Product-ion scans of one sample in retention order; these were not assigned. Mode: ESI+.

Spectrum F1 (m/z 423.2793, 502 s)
{237.0960; 214 / 251.0291; 149 / 263.1782; 188 / 267.1118; 177 / 295.0585; 215 / 296.1871; 205 / 315.0677; 152 / 317.0937; 197 / 323.1415; 180 / 351.1087; 345 / 352.1753; 184 / 359.2866; 154 / 361.2024; 306 / 362.1780; 235 / 362.7385; 248 / 363.2123; 247 / 369.0981; 506 / 377.0962; 245 / 381.1444; 147 / 385.2231; 166 / 387.1950; 351 / 388.2556; 200 / 395.3321; 162 / 399.1789; 187 / 401.1436; 174 / 404.2160; 413 / 405.2600; 1000 / 406.2184; 432}

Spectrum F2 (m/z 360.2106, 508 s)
{119.0546; 32 / 130.0292; 45 / 155.9753; 37 / 170.0614; 53 / 174.0240; 29 / 175.1390; 264 / 177.1496; 57 / 186.0348; 51 / 187.1700; 29 / 189.1297; 36 / 198.0873; 66 / 203.1253; 81 / 205.2043; 49 / 231.2280; 40 / 273.0829; 58 / 276.0136; 34 / 288.1897; 34 / 290.1228; 38 / 300.0964; 29 / 312.1509; 33 / 314.1086; 37 / 330.1906; 97 / 332.1602; 256 / 333.1332; 43 / 340.2038; 69 / 341.1974; 105 / 342.1725; 1000 / 343.0978; 107}

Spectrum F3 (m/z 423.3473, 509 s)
{147.1137; 72 / 251.0705; 123 / 255.1156; 70 / 277.1364; 73 / 281.2106; 64 / 293.1252; 86 / 295.2350; 73 / 302.0732; 99 / 309.1130; 93 / 309.8676; 78 / 313.1710; 93 / 328.0992; 91 / 336.2011; 70 / 361.1705; 1000 / 362.1655; 471 / 363.2260; 146 / 369.0681; 156 / 375.2403; 75 / 379.1288; 99 / 381.2432; 64 / 381.9654; 83 / 385.2928; 72 / 387.2055; 141 / 393.0264; 73 / 403.2200; 135 / 404.1245; 310 / 405.1266; 593 / 406.2453; 208}

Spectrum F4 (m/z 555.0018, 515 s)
{190.0287; 91 / 198.0134; 103 / 203.1492; 247 / 204.1322; 74 / 230.1416; 78 / 232.0166; 106 / 288.0906; 110 / 290.2073; 122 / 306.0484; 325 / 306.2059; 90 / 308.2206; 77 / 324.0771; 357 / 342.1553; 72 / 360.0959; 76 / 366.1535; 71 / 398.1037; 86 / 423.2714; 70 / 430.2166; 107 / 431.2383; 306 / 432.1943; 107 / 467.1288; 79 / 493.2014; 69 / 511.1538; 175 / 512.1429; 70 / 518.3488; 126 / 536.2354; 1000 / 537.2095; 373 / 538.2106; 274}

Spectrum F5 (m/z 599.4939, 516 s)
{301.0141; 204 / 351.0815; 186 / 511.1290; 161 / 513.0613; 179 / 517.1693; 126 / 529.0016; 314 / 530.4031; 131 / 531.1121; 179 / 537.0300; 149 / 538.1707; 200 / 539.1071; 331 / 540.0274; 169 / 541.1035; 474 / 542.1317; 171 / 553.0747; 243 / 555.2490; 376 / 555.9926; 229 / 556.9994; 971 / 558.0536; 649 / 559.1189; 795 / 566.9498; 170 / 569.0453; 124 / 570.5720; 120 / 580.0603; 289 / 580.9755; 1000 / 581.1451; 276 / 582.0447; 517 / 583.0046; 661}

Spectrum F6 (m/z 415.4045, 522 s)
{117.0930; 45 / 119.0862; 1000 / 120.1046; 108 / 127.0182; 89 / 133.0405; 170 / 134.0684; 27 / 151.0239; 29 / 247.0081; 50 / 251.0859; 33 / 259.0040; 54 / 277.0655; 117 / 278.1358; 22 / 279.0897; 74 / 295.0844; 311 / 296.0571; 27 / 397.1463; 189 / 398.1747; 36}

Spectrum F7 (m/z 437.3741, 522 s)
{258.9705; 33 / 300.0246; 38 / 301.0274; 24 / 303.0562; 1000 / 304.0915; 146 / 363.9921; 27 / 367.0830; 83 / 368.0585; 21 / 378.2263; 22 / 395.8728; 29 / 399.2879; 26 / 407.1478; 98 / 417.2265; 39 / 420.2191; 65}

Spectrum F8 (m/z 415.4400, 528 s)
{117.0309; 39 / 119.1021; 1000 / 120.0592; 105 / 127.0749; 47 / 133.0507; 162 / 144.8745; 22 / 145.0910; 27 / 151.0545; 45 / 247.0341; 25 / 251.0486; 27 / 259.0232; 21 / 277.0178; 122 / 278.0632; 24 / 279.0348; 59 / 295.0250; 191 / 296.0504; 25 / 397.1516; 144 / 398.2585; 42}

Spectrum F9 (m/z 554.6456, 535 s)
{240.9596; 94 / 273.1483; 301 / 306.0914; 132 / 314.1698; 203 / 324.2271; 176 / 342.1570; 376 / 343.1851; 88 / 360.2615; 91 / 406.3021; 64 / 414.1976; 74 / 434.2867; 65 / 439.1942; 222 / 466.2169; 89 / 467.2408; 72 / 479.3104; 120 / 480.2939; 97 / 480.9730; 110 / 492.2375; 76 / 494.2336; 85 / 500.2240; 193 / 501.1805; 138 / 511.2671; 237 / 512.9856; 65 / 518.2472; 208 / 535.1445; 118 / 536.1715; 1000 / 537.1910; 380 / 538.2909; 126}

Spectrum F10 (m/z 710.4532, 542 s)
{586.2512; 32 / 587.2935; 1000 / 588.2806; 462 / 589.2811; 271 / 590.2839; 103 / 605.2064; 69 / 630.0842; 26 / 631.1403; 24 / 638.3282; 29 / 646.3117; 839 / 647.3643; 321 / 648.2807; 25 / 667.1156; 90 / 667.5396; 40 / 668.7988; 26 / 669.1859; 47 / 673.3253; 61 / 674.3714; 32 / 680.1810; 70 / 680.4622; 89 / 680.8314; 69 / 686.9086; 32 / 687.8309; 27 / 690.1025; 26 / 690.3275; 29 / 691.4347; 36 / 692.3567; 61 / 706.4090; 30}

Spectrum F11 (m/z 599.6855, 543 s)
{196.1582; 100 / 200.0855; 129 / 214.0558; 86 / 228.1374; 125 / 299.1721; 184 / 300.2078; 94 / 301.1060; 73 / 327.1753; 458 / 328.2386; 91 / 467.1884; 74 / 511.2361; 82 / 529.9995; 111 / 539.0806; 162 / 541.0201; 118 / 555.2258; 244 / 556.0347; 65 / 556.2491; 79 / 557.0985; 1000 / 558.1422; 243 / 566.2659; 64 / 567.0997; 64 / 569.9507; 98 / 580.0421; 312 / 580.3137; 86 / 581.0200; 308 / 581.2958; 87 / 582.2381; 358 / 583.0679; 142}

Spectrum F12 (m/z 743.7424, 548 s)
{365.0870; 57 / 367.0449; 67 / 394.1219; 71 / 395.0857; 139 / 483.1559; 56 / 509.2054; 55 / 511.2447; 72 / 513.1815; 70 / 521.2051; 79 / 535.2203; 72 / 537.2006; 71 / 539.2000; 394 / 540.2302; 185 / 551.1665; 132 / 553.2087; 80 / 565.1177; 58 / 567.1646; 117 / 569.2017; 715 / 570.2094; 151 / 595.1884; 62 / 620.2212; 68 / 683.3096; 127 / 695.3566; 68 / 696.3022; 56 / 713.3326; 1000 / 714.3125; 312 / 715.3584; 88 / 725.3134; 119}

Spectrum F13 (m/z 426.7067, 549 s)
{159.0936; 21 / 161.1446; 37 / 173.1023; 1000 / 174.1015; 293 / 243.1624; 178 / 244.2157; 101 / 245.1945; 859 / 246.1487; 89 / 297.2012; 178 / 298.1769; 24 / 411.3078; 20}

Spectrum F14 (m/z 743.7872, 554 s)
{365.0206; 91 / 393.0730; 60 / 395.1128; 62 / 457.0848; 53 / 483.1151; 57 / 509.1917; 69 / 513.1849; 77 / 514.1697; 63 / 521.2222; 53 / 525.2263; 93 / 537.1877; 115 / 539.1964; 349 / 540.2275; 121 / 541.1832; 119 / 551.2300; 97 / 553.2151; 71 / 555.2322; 57 / 567.1998; 122 / 568.1937; 53 / 569.2088; 692 / 570.1822; 157 / 683.3502; 119 / 684.3414; 61 / 695.3376; 87 / 713.3263; 1000 / 714.3373; 375 / 715.3669; 136 / 725.3867; 164}

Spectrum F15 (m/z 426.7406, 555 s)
{159.0710; 82 / 160.0528; 30 / 161.1552; 35 / 171.0758; 33 / 173.0612; 1000 / 174.1124; 226 / 187.0864; 28 / 209.0557; 40 / 218.1781; 31 / 228.0841; 30 / 229.0563; 35 / 231.1679; 200 / 243.2151; 190 / 244.2556; 113 / 245.1637; 536 / 249.1610; 44 / 283.2589; 38 / 295.1520; 39 / 297.1907; 132 / 314.2014; 37 / 338.1085; 34 / 355.2800; 36 / 389.2978; 65 / 391.1677; 55 / 397.2307; 37 / 407.2066; 114 / 408.2089; 107 / 409.2499; 157}

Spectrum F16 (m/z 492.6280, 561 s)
{250.0991; 26 / 258.1029; 36 / 276.0412; 32 / 294.1226; 54 / 438.2118; 43 / 439.1647; 32 / 456.3029; 451 / 457.2992; 184 / 458.2719; 33 / 474.3088; 1000 / 475.2859; 345 / 476.2955; 40}

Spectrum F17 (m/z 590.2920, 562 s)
{175.1707; 89 / 314.2834; 23 / 332.2043; 107 / 342.1936; 511 / 343.1981; 99 / 360.1720; 1000 / 361.1759; 209 / 462.2154; 28 / 468.1908; 27 / 480.2442; 23 / 492.2082; 20 / 518.2124; 202 / 519.2351; 72 / 536.2134; 205 / 537.2221; 64 / 554.2270; 300 / 555.2465; 85 / 572.2295; 287 / 573.2261; 52}

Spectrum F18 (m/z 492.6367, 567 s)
{258.1009; 25 / 294.0952; 34 / 367.2887; 22 / 438.2431; 39 / 456.3035; 384 / 457.2809; 116 / 458.2606; 52 / 474.2892; 1000 / 475.2633; 286 / 476.3153; 43}

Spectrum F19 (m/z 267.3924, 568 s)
{121.1349; 24 / 123.0837; 216 / 125.0219; 503 / 126.9266; 145 / 133.0840; 238 / 136.9491; 392 / 153.1151; 105 / 154.0798; 1000 / 154.9194; 703 / 163.9584; 103 / 166.9899; 209 / 171.9592; 198 / 179.1779; 395 / 209.1467; 254 / 219.0080; 807 / 222.9898; 98 / 225.1780; 499 / 247.0533; 347 / 248.0863; 552 / 248.2401; 542 / 248.9587; 209 / 250.0739; 31}

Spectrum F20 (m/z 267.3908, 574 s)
{116.9595; 27 / 125.1071; 20 / 136.9749; 60 / 154.0347; 71 / 154.9769; 746 / 155.9264; 46 / 158.9978; 58 / 172.9283; 46 / 179.1780; 50 / 181.0530; 47 / 189.1158; 35 / 205.0219; 42 / 207.0534; 31 / 210.0322; 337 / 210.9858; 1000 / 218.9635; 37 / 221.9906; 30 / 225.0547; 26 / 229.1394; 121 / 230.1467; 34 / 232.8968; 30 / 234.1780; 52 / 237.1167; 35 / 247.2423; 72 / 248.0288; 56 / 249.0741; 150}

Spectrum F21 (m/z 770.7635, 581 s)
{244.1435; 27 / 262.1136; 98 / 348.0735; 29 / 427.1815; 42 / 463.2211; 30 / 512.1741; 24 / 527.1866; 167 / 528.2009; 47 / 582.4161; 30 / 583.5242; 21 / 598.0927; 34 / 600.5029; 99 / 601.3988; 25 / 609.0419; 95 / 678.2886; 48 / 687.3736; 78 / 706.3228; 84 / 707.3317; 32 / 708.2978; 1000 / 726.5063; 22 / 739.2205; 26 / 740.2759; 32 / 742.2964; 48 / 751.2480; 130 / 751.3694; 32 / 752.3628; 82 / 753.4187; 148 / 754.3430; 71}

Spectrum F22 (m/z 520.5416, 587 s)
{184.0224; 1000 / 185.0293; 30 / 226.1157; 23 / 238.0532; 23 / 247.0989; 21 / 315.0610; 37 / 342.0702; 34 / 356.2938; 27 / 365.0085; 40 / 371.0844; 22 / 441.2044; 27 / 442.2935; 43 / 460.0275; 20 / 461.0740; 27 / 463.3412; 26 / 473.0584; 48 / 477.0830; 28 / 478.0421; 24 / 479.0845; 28 / 491.1695; 40 / 501.2570; 155 / 502.2879; 938 / 503.2768; 249}

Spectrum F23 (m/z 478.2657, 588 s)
{242.0724; 38 / 278.0726; 26 / 284.0762; 48 / 302.1053; 26 / 307.2089; 23 / 337.2863; 861 / 338.3151; 144 / 345.2245; 22 / 352.1853; 27 / 360.1807; 42 / 361.2245; 30 / 400.3067; 33 / 405.2494; 28 / 414.1266; 54 / 415.1183; 40 / 416.2613; 161 / 417.1929; 54 / 418.1150; 51 / 422.2516; 313 / 423.2830; 158 / 428.7784; 28 / 440.2638; 1000 / 441.2886; 280 / 442.3320; 70 / 458.2671; 903 / 459.2878; 431 / 460.2355; 962 / 461.2719; 251}

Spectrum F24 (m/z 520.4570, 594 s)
{177.1370; 32 / 184.0556; 356 / 250.9279; 33 / 263.1023; 22 / 267.1418; 28 / 277.2718; 21 / 364.0215; 23 / 365.0219; 29 / 384.0219; 20 / 405.0893; 21 / 405.4021; 23 / 449.1156; 35 / 458.9429; 26 / 467.9907; 26 / 471.1470; 35 / 475.0847; 24 / 487.2456; 47 / 491.1480; 24 / 501.2025; 76 / 502.2849; 1000 / 503.2458; 394 / 503.7195; 33 / 504.2747; 55 / 508.2718; 22 / 517.8035; 32}

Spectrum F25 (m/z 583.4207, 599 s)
{523.0537; 102 / 525.0795; 21 / 526.0765; 26 / 527.0664; 26 / 541.0578; 1000 / 542.0211; 287 / 543.0397; 66 / 550.0856; 48 / 551.0527; 26 / 553.0042; 21 / 565.0176; 497 / 566.0089; 157 / 567.0330; 45}

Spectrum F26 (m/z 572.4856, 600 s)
{175.1206; 63 / 177.0834; 47 / 195.0592; 58 / 203.1695; 39 / 213.0744; 32 / 231.1052; 26 / 332.1656; 49 / 342.1752; 498 / 343.1557; 60 / 360.1753; 984 / 361.2245; 201 / 370.1570; 38 / 379.2433; 27 / 380.0969; 26 / 392.1005; 25 / 410.1255; 25 / 422.1954; 24 / 450.2288; 55 / 452.1940; 46 / 500.2376; 47 / 518.2306; 451 / 519.2550; 119 / 536.2588; 503 / 537.2416; 163 / 538.2665; 41 / 554.2224; 1000 / 555.2386; 288 / 556.1704; 66}

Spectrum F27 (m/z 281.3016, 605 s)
{109.1255; 163 / 111.0803; 39 / 112.9906; 52 / 121.1109; 49 / 123.0811; 169 / 125.0881; 536 / 131.0041; 44 / 133.0475; 70 / 135.0741; 34 / 137.1179; 190 / 151.0035; 128 / 152.1010; 61 / 153.0878; 274 / 154.0496; 111 / 155.0546; 252 / 156.0531; 36 / 161.1042; 35 / 167.0849; 351 / 168.0473; 1000 / 169.0592; 133 / 173.1393; 55 / 179.0193; 61 / 191.0824; 49 / 192.9621; 39 / 242.9596; 50 / 243.2397; 34 / 261.1496; 73 / 267.1778; 38}

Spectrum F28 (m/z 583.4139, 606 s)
{303.1729; 355 / 304.1616; 80 / 376.1584; 24 / 507.9478; 25 / 508.9908; 36 / 523.0482; 68 / 524.1969; 39 / 526.0579; 26 / 531.2094; 21 / 537.0834; 53 / 541.0607; 977 / 542.0481; 323 / 543.0596; 49 / 549.9355; 31 / 551.0077; 192 / 552.0114; 72 / 555.0337; 25 / 564.1038; 29 / 565.0317; 1000 / 566.0447; 344 / 567.0349; 78}

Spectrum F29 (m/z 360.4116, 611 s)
{130.0640; 38 / 156.0667; 35 / 170.0635; 41 / 175.1578; 261 / 177.1218; 73 / 186.0430; 94 / 205.1906; 44 / 276.1291; 31 / 288.1479; 29 / 332.2191; 357 / 333.2350; 66 / 342.1724; 1000 / 343.1880; 190}

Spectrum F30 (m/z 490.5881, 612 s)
{256.0976; 37 / 274.0760; 31 / 292.1240; 101 / 298.1742; 33 / 316.0680; 44 / 436.2475; 124 / 437.2235; 68 / 454.2734; 780 / 455.2990; 299 / 456.2867; 122 / 472.2880; 1000 / 473.2742; 271 / 474.2281; 82}

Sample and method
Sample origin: Fungi
Mass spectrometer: amaZon X
Preparation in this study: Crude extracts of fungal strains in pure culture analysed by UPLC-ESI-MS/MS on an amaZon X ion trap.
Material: crude extract of pure fungal culture
Setting: root endosphere isolate
Method: UPLC-ESI-MS/MS, amaZon X
Data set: Metabolomics-based chemotaxonomy of root endophytic fungi - UPLC-ESI-MS/MS dataset
